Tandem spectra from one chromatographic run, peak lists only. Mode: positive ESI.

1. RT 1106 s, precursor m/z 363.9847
# Peak m/z | Abund
90.0182 | 9
116.0539 | 100
117.0574 | 11
118.0497 | 41
119.0529 | 4
231.9729 | 11
233.9686 | 10
363.9796 | 6

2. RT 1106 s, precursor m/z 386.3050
# Peak m/z | Abund
144.0223 | 4
172.1060 | 7
189.1150 | 7
260.1993 | 9
272.8742 | 4
274.6932 | 4
299.9547 | 6
311.0860 | 100
331.1072 | 6
342.9136 | 4
386.3016 | 50

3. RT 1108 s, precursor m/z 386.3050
# Peak m/z | Abund
152.1747 | 7
169.0899 | 16
214.2589 | 14
225.2556 | 9
231.0909 | 7
240.2448 | 8
241.2194 | 7
242.1106 | 10
245.1501 | 6
260.1925 | 20
264.0487 | 71
286.1082 | 10
299.3337 | 11
303.0322 | 7
309.1994 | 29
313.2197 | 8
314.2811 | 27
315.2508 | 8
323.3768 | 7
330.1870 | 9
331.1085 | 93
340.7319 | 16
341.3670 | 64
343.0545 | 9
356.3634 | 8
368.3624 | 67
369.2185 | 100
377.7765 | 9

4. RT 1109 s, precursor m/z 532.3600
# Peak m/z | Abund
319.1125 | 3
375.1753 | 98
431.2382 | 100
487.3011 | 46
532.3599 | 8

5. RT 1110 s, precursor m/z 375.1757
# Peak m/z | Abund
263.0500 | 71
264.0533 | 7
319.1130 | 100
320.1167 | 14
375.1762 | 47

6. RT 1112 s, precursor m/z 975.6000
# Peak m/z | Abund
263.0506 | 6
264.1353 | 3
319.0272 | 9
320.1970 | 10
375.1494 | 57
376.1642 | 53
377.1445 | 23
431.2142 | 48
432.1916 | 50
433.2144 | 23
487.3312 | 69
488.3122 | 100
489.2834 | 64

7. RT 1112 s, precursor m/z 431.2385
# Peak m/z | Abund
263.0491 | 13
319.1120 | 66
375.1752 | 100

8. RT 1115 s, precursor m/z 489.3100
# Peak m/z | Abund
118.0432 | 5
144.8331 | 5
147.9574 | 4
226.9050 | 5
263.0415 | 12
264.0512 | 15
265.0551 | 6
275.7394 | 4
283.9132 | 5
319.1124 | 19
320.1153 | 51
321.1179 | 50
359.1332 | 7
375.1697 | 21
376.1784 | 55
377.1810 | 100
377.8082 | 4
415.1908 | 6
432.2267 | 7
448.9744 | 5
473.7205 | 5

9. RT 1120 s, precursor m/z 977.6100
# Peak m/z | Abund
263.1053 | 4
265.0528 | 4
319.1059 | 10
320.1521 | 11
321.0961 | 9
375.1635 | 27
376.1262 | 69
377.1759 | 54
378.2034 | 22
379.1498 | 5
431.2703 | 16
432.2357 | 53
433.2756 | 41
434.2629 | 35
435.2760 | 9
487.3380 | 22
488.3080 | 81
489.3129 | 100
490.3203 | 74
491.3757 | 28
921.4821 | 30
959.6836 | 5

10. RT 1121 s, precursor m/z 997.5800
# Peak m/z | Abund
509.3617 | 54
510.3145 | 100
511.2929 | 57

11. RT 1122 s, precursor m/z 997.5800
# Peak m/z | Abund
509.2909 | 56
510.3150 | 100
511.2743 | 55

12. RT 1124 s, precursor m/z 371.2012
# Peak m/z | Abund
83.0639 | 6
101.0691 | 4
159.0109 | 49
165.0114 | 7
211.0524 | 7
215.0884 | 100
315.1486 | 7

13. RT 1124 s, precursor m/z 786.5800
# Peak m/z | Abund
95.0262 | 7
141.9623 | 8
178.0209 | 8
184.0746 | 61
246.1543 | 9
259.1814 | 7
265.2544 | 13
282.2814 | 100
303.8523 | 7
375.1744 | 68
376.1575 | 10
415.1977 | 10
431.2361 | 47
515.1524 | 8
578.3171 | 10
679.1801 | 8

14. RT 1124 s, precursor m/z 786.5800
# Peak m/z | Abund
247.3029 | 6
265.1866 | 7
282.2426 | 100
298.2247 | 33
299.2650 | 39
300.2449 | 63
487.4300 | 11
488.3363 | 6
768.7056 | 7
769.5842 | 5

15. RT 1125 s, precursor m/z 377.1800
# Peak m/z | Abund
263.0488 | 13
264.0524 | 41
265.0546 | 49
319.1111 | 5
320.1154 | 40
321.1178 | 100
377.1813 | 52

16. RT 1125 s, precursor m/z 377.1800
# Peak m/z | Abund
319.1129 | 23
320.0923 | 100
321.0812 | 23

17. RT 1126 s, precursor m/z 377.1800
# Peak m/z | Abund
264.0621 | 3
319.1743 | 23
320.1345 | 100
321.1074 | 23

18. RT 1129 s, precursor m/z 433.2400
# Peak m/z | Abund
215.0732 | 6
223.1013 | 3
244.9958 | 9
279.0998 | 11
321.0094 | 18
322.8627 | 4
376.1580 | 21
377.1263 | 100

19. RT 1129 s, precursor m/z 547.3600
# Peak m/z | Abund
152.0569 | 34
223.0570 | 30
270.9791 | 33
271.2087 | 30
293.8539 | 27
325.3520 | 25
375.1776 | 68
376.1745 | 100
386.0299 | 29
416.1930 | 34
529.6663 | 27

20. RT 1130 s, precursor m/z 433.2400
# Peak m/z | Abund
215.1342 | 6
223.1901 | 4
244.9797 | 7
279.0906 | 10
320.9815 | 22
376.2141 | 17
377.1496 | 100

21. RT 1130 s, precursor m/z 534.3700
# Peak m/z | Abund
375.1804 | 8
376.1788 | 38
377.1805 | 45
431.2386 | 9
432.2418 | 51
433.2444 | 100
488.3058 | 19
489.3076 | 76
534.3664 | 34

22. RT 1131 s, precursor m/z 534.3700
# Peak m/z | Abund
431.2808 | 6
432.2680 | 21
433.2917 | 11
487.3561 | 9
488.3439 | 100
489.3228 | 58

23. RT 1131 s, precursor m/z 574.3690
# Peak m/z | Abund
137.9510 | 4
141.0262 | 3
149.1441 | 4
158.1185 | 9
170.8857 | 5
208.9111 | 3
375.1758 | 100
376.1587 | 8
431.2376 | 97
432.2312 | 5
482.3848 | 3
487.3036 | 18

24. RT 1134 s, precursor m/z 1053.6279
# Peak m/z | Abund
397.4727 | 20
509.3477 | 53
551.1722 | 72
567.3158 | 73
585.2664 | 24
683.2372 | 38
684.4161 | 61
688.2788 | 7
769.4020 | 8
851.5938 | 25
966.4711 | 33
991.9178 | 12
995.6365 | 100
997.6698 | 56
998.5653 | 13
1009.5391 | 7
1013.6161 | 12
1026.5963 | 39

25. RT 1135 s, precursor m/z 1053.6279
# Peak m/z | Abund
433.2750 | 8
509.5625 | 17
523.5464 | 14
567.4730 | 79
683.4381 | 12
684.2646 | 18
774.7743 | 17
843.7522 | 19
995.7836 | 18
997.7141 | 18
998.7494 | 5
1009.6500 | 7
1053.6227 | 100

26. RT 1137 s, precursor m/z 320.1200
# Peak m/z | Abund
263.0491 | 31
264.0524 | 100
320.1154 | 54

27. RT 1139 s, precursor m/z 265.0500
# Peak m/z | Abund
107.0501 | 3
108.0533 | 4
156.0903 | 4
165.0712 | 7
166.0745 | 53
167.0779 | 6
170.0096 | 4
182.0696 | 8
183.0827 | 10
184.0853 | 100
185.0884 | 16
194.0809 | 12
246.0417 | 14

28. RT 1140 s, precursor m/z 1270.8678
# Peak m/z | Abund
531.3705 | 5
762.9486 | 5
783.5690 | 24
784.7825 | 7
1036.6350 | 7
1213.8956 | 8
1214.9230 | 100
1215.7125 | 13
1253.2505 | 21

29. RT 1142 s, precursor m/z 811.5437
# Peak m/z | Abund
290.2604 | 9
307.3139 | 3
325.2139 | 27
375.1761 | 11
431.2322 | 31
487.3120 | 100

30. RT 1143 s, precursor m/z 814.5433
# Peak m/z | Abund
184.0838 | 28
217.0918 | 17
277.2838 | 12
290.3309 | 15
325.1460 | 17
326.3243 | 32
328.1992 | 13
333.0419 | 11
334.3616 | 13
375.2170 | 36
376.1240 | 18
431.3451 | 22
432.2930 | 38
433.2867 | 22
487.3642 | 31
488.3542 | 100
489.4382 | 71
490.4790 | 48
503.1592 | 46
504.1944 | 10
605.4656 | 14
629.6461 | 12
735.3657 | 10
755.5396 | 11
758.5044 | 12
796.2731 | 27
797.2988 | 60
798.3169 | 10

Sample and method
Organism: Mus musculus
Mass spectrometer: LTQ Orbitrap Velos
Preparation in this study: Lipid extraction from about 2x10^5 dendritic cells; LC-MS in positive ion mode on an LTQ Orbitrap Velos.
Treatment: untreated
Method: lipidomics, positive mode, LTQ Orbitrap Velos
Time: 0 h
Material: dendritic cells
Study: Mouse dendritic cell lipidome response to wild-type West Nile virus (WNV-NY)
